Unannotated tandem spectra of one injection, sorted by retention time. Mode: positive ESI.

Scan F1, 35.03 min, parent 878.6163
[184.0662,37]
[536.4878,305]
[577.5472,141]
[578.5598,74]
[579.5242,144]
[605.5745,101]
[693.6121,32]
[695.5567,178]
[698.6053,32]
[819.5096,766]
[820.5029,66]
[860.6042,1000]
[861.7084,49]

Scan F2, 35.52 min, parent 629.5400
[163.0712,33]
[203.1005,30]
[267.2736,50]
[271.1931,98]
[289.2066,75]
[341.2889,1000]
[342.2709,439]
[343.2917,264]
[345.2497,260]
[555.5092,44]
[573.4562,49]
[611.5878,51]
[612.3365,46]
[629.5482,334]

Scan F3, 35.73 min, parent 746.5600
[184.0032,1000]
[184.9917,240]
[185.9882,87]
[359.2173,60]
[386.1921,60]
[388.2469,249]
[605.5238,74]
[728.5307,71]

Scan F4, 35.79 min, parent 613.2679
[239.1704,348]
[269.1656,48]
[327.2534,206]
[339.9534,130]
[501.2453,97]
[556.4023,56]
[557.3729,1000]
[594.8897,82]
[596.1179,971]

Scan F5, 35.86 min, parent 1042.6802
[538.5046,196]
[556.5309,1000]
[718.0362,36]
[718.6685,194]
[880.6750,306]
[1024.6328,58]

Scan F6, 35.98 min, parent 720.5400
[184.0165,929]
[185.0129,288]
[186.0191,108]
[238.2296,41]
[336.2309,1000]
[362.2428,99]
[364.2329,65]
[385.2719,474]
[579.5106,40]
[702.5194,223]

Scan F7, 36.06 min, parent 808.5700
[184.0122,1000]
[184.9998,216]
[186.0234,55]
[537.3148,88]
[621.4494,115]
[649.4578,65]
[650.4628,197]
[666.4729,79]
[762.6013,68]
[790.5898,42]

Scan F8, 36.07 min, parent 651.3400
[184.0089,115]
[193.0631,39]
[277.2206,72]
[295.2366,650]
[321.9478,312]
[341.2779,128]
[356.9772,44]
[367.2417,31]
[459.3395,32]
[539.2645,75]
[594.4294,44]
[595.3650,1000]
[632.8229,50]
[634.2330,883]

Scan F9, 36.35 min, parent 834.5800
[183.9895,1000]
[184.9868,222]
[185.9834,58]
[207.9731,37]
[563.3477,138]
[627.5576,55]
[647.4599,278]
[649.5255,475]
[650.5287,56]
[675.5417,137]
[676.4635,224]
[689.5065,61]
[692.5090,127]
[704.5699,40]
[736.6192,34]
[747.5035,395]
[748.5338,74]
[775.5958,46]
[788.6694,86]
[816.6206,147]
[817.6907,39]
[834.5703,50]

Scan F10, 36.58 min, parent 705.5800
[183.9903,1000]
[184.9620,295]
[185.9694,109]
[687.5567,148]

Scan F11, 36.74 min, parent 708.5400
[184.0237,1000]
[185.0156,304]
[186.0313,144]
[350.2285,182]
[359.2323,62]
[652.4543,95]
[690.5032,37]

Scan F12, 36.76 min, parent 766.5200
[184.0220,202]
[623.5444,78]
[624.5676,135]
[625.5233,1000]
[626.2133,41]
[707.5057,73]

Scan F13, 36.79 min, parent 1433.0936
[703.5874,564]
[717.6714,31]
[730.5613,758]
[744.5828,84]
[913.6123,1000]

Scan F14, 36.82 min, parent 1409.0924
[703.5984,708]
[704.6528,126]
[705.7866,110]
[706.5605,759]
[717.6094,32]
[720.6353,92]
[887.6505,33]
[888.7932,97]
[889.6343,1000]

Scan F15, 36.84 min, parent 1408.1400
[686.6044,31]
[703.5966,552]
[704.5828,1000]
[705.6040,640]
[718.8514,46]
[886.6351,296]
[887.6910,682]
[888.7278,502]

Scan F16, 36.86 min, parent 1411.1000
[703.6036,323]
[704.6118,616]
[705.6011,367]
[706.5636,430]
[707.5624,705]
[708.5640,389]
[718.6814,30]
[720.6791,48]
[721.6675,77]
[722.5500,32]
[889.6552,389]
[890.6260,1000]
[891.6338,729]
[1352.1268,30]

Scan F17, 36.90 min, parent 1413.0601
[706.5245,939]
[707.5427,1000]
[708.5298,48]
[709.5696,33]
[720.5754,127]
[721.5792,124]
[889.5958,46]
[890.5938,89]
[891.6714,34]
[892.6603,43]
[893.7185,30]
[1354.0194,70]

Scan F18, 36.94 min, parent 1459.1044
[703.5618,525]
[717.6289,33]
[756.5420,755]
[770.5725,91]
[939.5986,1000]

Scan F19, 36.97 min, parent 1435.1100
[703.6073,601]
[704.6051,37]
[717.6209,36]
[731.6852,39]
[732.6013,742]
[746.5951,84]
[914.7882,69]
[915.6676,1000]

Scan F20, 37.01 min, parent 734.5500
[184.0107,1000]
[184.9881,252]
[186.0003,103]
[376.2261,76]

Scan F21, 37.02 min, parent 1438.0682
[704.6076,41]
[705.7294,50]
[706.5678,929]
[720.5441,134]
[731.7425,38]
[732.5597,1000]
[733.5628,61]
[734.5439,63]
[735.6683,38]
[746.5918,132]
[889.6697,61]
[915.6615,66]
[916.6696,42]
[917.6329,89]
[918.6682,45]
[1379.0225,66]

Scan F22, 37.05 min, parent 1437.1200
[703.6106,377]
[704.6207,534]
[705.6191,333]
[706.5984,172]
[707.6415,170]
[718.6533,38]
[720.6109,37]
[721.6375,32]
[730.5822,165]
[731.5864,210]
[732.6225,427]
[733.6136,690]
[734.6116,519]
[745.5806,31]
[746.6382,46]
[747.6486,94]
[748.6230,46]
[915.6787,388]
[916.6823,1000]
[917.6899,768]
[1378.1864,55]

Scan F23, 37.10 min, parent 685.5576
[183.9946,785]
[502.5057,292]
[516.5275,51]
[626.5112,1000]

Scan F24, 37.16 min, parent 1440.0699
[706.5665,704]
[707.5472,834]
[708.5533,560]
[720.6156,83]
[721.6169,130]
[722.6180,58]
[732.5443,563]
[733.5737,1000]
[734.5812,618]
[735.5152,33]
[746.7421,73]
[747.6035,151]
[748.6542,120]
[890.6465,69]
[891.6106,52]
[916.6677,89]
[917.6167,73]
[1381.1381,124]

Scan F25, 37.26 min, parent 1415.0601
[706.6005,399]
[707.5621,937]
[708.5710,1000]
[709.6298,342]
[721.5563,109]
[722.5621,134]
[723.5747,59]
[890.6992,47]
[891.6685,80]
[892.6443,70]
[1356.1726,73]

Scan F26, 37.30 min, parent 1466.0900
[732.5801,637]
[733.5769,1000]
[734.5656,637]
[746.6724,63]
[747.6584,118]
[748.6703,106]
[760.5745,62]
[916.6604,66]
[917.6771,38]
[1407.1287,67]

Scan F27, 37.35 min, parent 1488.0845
[706.5696,724]
[707.5582,44]
[708.6116,36]
[720.5596,101]
[732.5806,686]
[746.6489,105]
[755.6238,40]
[756.5872,794]
[770.6499,75]
[780.5197,31]
[781.6935,82]
[782.6274,1000]
[783.5726,39]
[784.6589,67]
[785.7203,45]
[796.5427,149]
[889.7235,36]
[915.7917,39]
[965.7623,64]
[967.7297,56]
[968.7397,56]
[1429.0775,85]

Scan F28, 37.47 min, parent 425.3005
[175.1142,84]
[203.1016,356]
[204.0793,44]
[233.1663,54]
[243.0612,34]
[257.0874,285]
[313.1511,200]
[368.2458,37]
[369.2227,1000]
[369.9041,45]
[397.2870,35]
[407.3119,50]

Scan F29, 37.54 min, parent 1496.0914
[706.5789,43]
[732.5615,817]
[733.2485,40]
[746.5901,132]
[764.5917,1000]
[778.6110,124]
[790.6533,86]
[915.6470,64]
[947.7109,51]
[1437.1604,64]

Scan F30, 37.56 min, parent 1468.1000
[703.6487,137]
[704.6368,129]
[707.6194,37]
[732.6146,245]
[733.6287,753]
[734.6255,1000]
[735.6301,724]
[736.6534,253]
[746.7045,37]
[747.6530,114]
[748.6191,121]
[749.7291,108]
[760.6161,40]
[761.6510,45]
[764.6218,195]
[765.6101,177]
[916.8396,31]
[917.6918,51]
[918.8593,50]
[947.7133,162]
[948.6937,233]
[1409.1858,71]

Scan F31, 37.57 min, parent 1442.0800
[706.5208,247]
[707.5710,743]
[708.5709,874]
[709.5844,676]
[710.5795,247]
[721.5906,105]
[722.6710,133]
[723.6086,110]
[732.6060,222]
[733.5909,657]
[734.6068,1000]
[735.6062,774]
[736.5682,278]
[747.7003,96]
[748.6274,143]
[749.6033,115]
[750.6871,47]
[891.6545,50]
[892.6774,70]
[917.5511,98]
[918.6926,88]
[1383.2146,157]

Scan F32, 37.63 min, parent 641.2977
[249.2084,36]
[267.2173,634]
[339.9766,207]
[528.2766,40]
[583.3864,49]
[584.3563,400]
[585.3553,184]
[624.2137,1000]

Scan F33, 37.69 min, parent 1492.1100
[732.5825,628]
[733.5762,876]
[734.5885,497]
[746.6237,95]
[747.6359,128]
[748.6648,75]
[758.6044,576]
[759.6204,1000]
[760.6130,681]
[772.6830,87]
[773.6986,166]
[774.6136,96]
[916.6608,55]
[917.6852,31]
[942.6212,40]
[943.6616,52]
[1433.1207,108]

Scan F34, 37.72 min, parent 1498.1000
[706.5814,31]
[732.6001,665]
[733.5908,659]
[734.5884,357]
[740.5776,33]
[746.6684,113]
[747.6019,104]
[748.5831,54]
[758.7156,32]
[764.5898,451]
[765.6074,895]
[766.6094,1000]
[778.6766,61]
[779.7391,98]
[780.7390,81]
[790.7086,32]
[791.6520,56]
[792.6567,83]
[915.6428,39]
[916.7213,63]
[948.7025,39]
[1439.0847,132]

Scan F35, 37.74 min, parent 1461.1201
[703.5881,606]
[728.5966,36]
[729.6775,102]
[732.6884,87]
[754.5276,38]
[755.5443,39]
[758.5934,809]
[772.6102,96]
[915.6276,111]
[941.6580,1000]

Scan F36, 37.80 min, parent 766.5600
[184.0267,1000]
[185.0153,150]
[186.0080,59]
[525.3153,33]
[526.3651,39]
[624.5342,33]
[625.5511,360]

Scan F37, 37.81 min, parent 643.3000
[249.2723,39]
[267.2219,432]
[268.2132,170]
[269.2448,178]
[339.9324,50]
[340.9486,66]
[342.0414,128]
[624.9898,64]
[626.2404,1000]

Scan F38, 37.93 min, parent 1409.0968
[677.6920,66]
[678.5626,777]
[692.6773,66]
[703.5941,425]
[704.5973,542]
[706.5494,578]
[707.5274,587]
[717.6365,35]
[718.6649,54]
[720.5986,60]
[721.5176,82]
[732.5643,599]
[733.5910,43]
[746.5769,144]
[889.6033,642]
[890.5870,1000]
[915.7527,83]
[1351.1593,65]

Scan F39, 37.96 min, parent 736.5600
[184.0116,1000]
[185.0090,515]
[186.0101,525]
[187.0077,153]
[188.0278,31]
[595.5533,115]
[677.5482,30]

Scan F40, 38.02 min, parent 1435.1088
[703.5750,527]
[717.6495,33]
[732.5894,764]
[746.7014,98]
[915.6566,1000]

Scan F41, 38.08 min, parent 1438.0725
[706.5891,925]
[720.5925,115]
[732.5945,1000]
[733.5994,37]
[746.6022,140]
[889.6700,48]
[915.7030,53]
[1379.0308,54]

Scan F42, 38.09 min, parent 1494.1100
[732.5786,330]
[733.5805,887]
[734.5819,966]
[735.5897,486]
[736.5621,245]
[747.6953,99]
[748.6854,103]
[749.6914,72]
[758.5848,185]
[759.6180,632]
[760.6094,1000]
[761.6311,838]
[762.6280,358]
[773.6501,87]
[774.6038,156]
[775.5969,105]
[917.7585,41]
[918.5641,41]
[943.6931,72]
[945.7556,48]
[1434.1442,41]
[1435.1600,131]

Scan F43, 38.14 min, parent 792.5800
[184.0073,1000]
[184.9553,61]
[605.5458,34]
[606.5949,49]
[607.5718,271]
[651.5413,168]

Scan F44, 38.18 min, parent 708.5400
[184.0420,1000]
[185.0367,319]
[186.0105,129]

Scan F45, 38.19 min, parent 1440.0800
[706.5792,558]
[707.5940,913]
[708.5614,448]
[709.4072,35]
[720.5980,85]
[721.5649,110]
[722.7043,74]
[732.5914,553]
[733.5977,1000]
[734.5950,556]
[746.7009,81]
[747.5978,140]
[748.6819,89]
[890.7129,47]
[891.7546,37]
[916.6603,80]
[917.7830,77]
[1381.1765,92]

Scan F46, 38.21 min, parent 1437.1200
[678.6755,120]
[679.6559,85]
[686.6681,42]
[703.6030,286]
[704.7216,556]
[705.7102,449]
[719.6182,57]
[732.4901,669]
[733.6797,654]
[734.6725,393]
[745.6542,39]
[746.7167,57]
[747.7995,67]
[748.7662,61]
[758.6239,92]
[759.7015,105]
[915.6740,270]
[916.7220,1000]
[917.7539,577]
[1378.2311,56]

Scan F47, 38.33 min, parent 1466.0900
[707.6345,47]
[732.5839,587]
[733.5742,1000]
[734.5510,576]
[746.6494,78]
[747.5896,158]
[748.6462,86]
[758.5976,42]
[760.6444,37]
[916.7170,35]
[917.7206,41]
[1407.1613,76]

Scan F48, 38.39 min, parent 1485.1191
[702.6353,39]
[703.6043,571]
[717.6270,50]
[732.6465,33]
[733.6260,44]
[752.6545,53]
[753.6733,45]
[782.5942,864]
[783.5762,65]
[796.6375,83]
[965.6777,1000]
[966.5217,35]

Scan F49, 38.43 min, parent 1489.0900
[706.5728,663]
[707.5694,598]
[720.6171,126]
[721.6837,85]
[730.5736,33]
[731.6231,31]
[732.6718,44]
[733.6491,40]
[756.5498,48]
[757.6411,51]
[758.6681,35]
[759.6899,37]
[782.6101,787]
[783.6181,1000]
[784.5194,54]
[796.6155,109]
[797.6140,148]
[889.7086,34]
[890.7201,45]
[965.7130,39]
[966.7333,85]
[1430.1744,85]

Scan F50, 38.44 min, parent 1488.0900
[705.6931,44]
[706.5699,769]
[720.6143,101]
[730.6484,35]
[732.6102,59]
[756.6619,62]
[758.6569,38]
[782.5922,1000]
[783.6711,56]
[784.5869,36]
[796.6116,123]
[889.7072,51]
[965.7427,69]
[966.7703,38]
[1429.1656,57]

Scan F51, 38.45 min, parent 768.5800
[184.0282,1000]
[185.0246,225]
[186.0048,83]
[627.5706,193]

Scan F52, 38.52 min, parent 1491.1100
[732.5840,879]
[733.5934,893]
[746.6106,125]
[747.6199,129]
[758.5941,967]
[759.6016,1000]
[772.6123,133]
[773.6256,167]
[915.6188,43]
[916.7120,67]
[941.6710,65]
[942.6566,67]
[1432.0791,114]

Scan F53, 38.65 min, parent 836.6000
[184.0062,1000]
[184.9995,216]
[186.0071,45]
[651.5735,533]

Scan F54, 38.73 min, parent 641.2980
[249.2488,31]
[267.2085,653]
[339.9864,218]
[624.2415,1000]

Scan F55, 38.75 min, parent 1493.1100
[732.5375,448]
[733.5577,837]
[734.5725,774]
[735.5985,325]
[746.5608,73]
[747.5876,122]
[748.5675,84]
[749.5848,62]
[758.5660,381]
[759.5593,876]
[760.5767,1000]
[761.5443,451]
[772.6307,70]
[773.5966,147]
[774.5867,146]
[775.6328,85]
[916.6962,56]
[917.5922,53]
[943.7133,48]
[944.6958,45]
[1434.0953,116]

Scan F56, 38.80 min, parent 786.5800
[184.0349,1000]
[185.0247,241]
[186.0165,109]
[645.5595,90]
[743.4982,92]

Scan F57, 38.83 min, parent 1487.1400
[703.5751,36]
[704.6503,32]
[705.6116,604]
[719.7032,32]
[782.6010,1000]
[783.5465,37]
[784.6674,33]
[796.5956,106]
[965.6503,905]
[966.6743,36]
[967.6960,78]

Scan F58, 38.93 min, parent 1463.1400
[705.6226,604]
[719.6472,45]
[758.6050,1000]
[759.5605,34]
[772.6035,85]
[941.6793,937]

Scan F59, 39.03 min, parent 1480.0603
[647.5221,84]
[720.7861,571]
[721.6944,867]
[722.6143,871]
[723.6232,520]
[733.6228,206]
[734.5598,157]
[735.5471,264]
[746.9431,199]
[748.5771,290]
[758.7893,546]
[759.6014,1000]
[760.6388,817]
[761.6659,810]
[766.5602,134]
[772.6830,104]
[774.4495,119]
[775.5444,82]
[800.5675,114]
[844.7910,100]
[932.7358,134]
[1422.1237,272]

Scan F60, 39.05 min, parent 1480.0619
[720.6832,417]
[721.6129,880]
[722.6748,542]
[732.6949,132]
[733.6096,114]
[734.6342,202]
[735.6512,188]
[736.6242,71]
[746.6085,124]
[747.6578,190]
[748.5540,61]
[758.6159,646]
[759.6628,1000]
[760.6333,656]
[766.8217,39]
[772.8376,74]
[773.6267,124]
[774.6769,210]
[904.7323,59]
[905.6919,43]
[942.7651,92]
[1421.1035,91]

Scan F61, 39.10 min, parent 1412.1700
[705.6385,512]
[706.6196,1000]
[707.6160,525]
[720.7531,44]
[888.6926,172]
[889.6890,507]
[890.6897,440]

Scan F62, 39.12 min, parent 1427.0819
[705.6879,384]
[706.6129,475]
[707.7723,377]
[720.5991,470]
[721.5975,1000]
[722.5796,354]
[734.6945,81]
[735.6650,80]
[889.7179,32]
[890.7666,41]
[903.7007,166]
[904.6713,583]
[905.6566,652]
[1368.1497,50]
[1409.4033,45]

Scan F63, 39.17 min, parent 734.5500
[183.9842,1000]
[184.9890,278]
[185.9673,128]
[350.1822,56]

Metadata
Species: Homo sapiens
Mass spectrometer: LTQ Orbitrap Velos
Study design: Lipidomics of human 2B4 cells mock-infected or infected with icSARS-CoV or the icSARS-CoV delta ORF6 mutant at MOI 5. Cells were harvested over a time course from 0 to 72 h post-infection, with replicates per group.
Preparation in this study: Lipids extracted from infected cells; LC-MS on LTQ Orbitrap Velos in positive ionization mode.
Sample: time: 36 h post-infection; treatment: icSARS-CoV delta ORF6 mutant infection; strain: 2B4; dose: MOI 5; material: cells; method: lipidomics, positive ionization, LTQ Orbitrap Velos
Study: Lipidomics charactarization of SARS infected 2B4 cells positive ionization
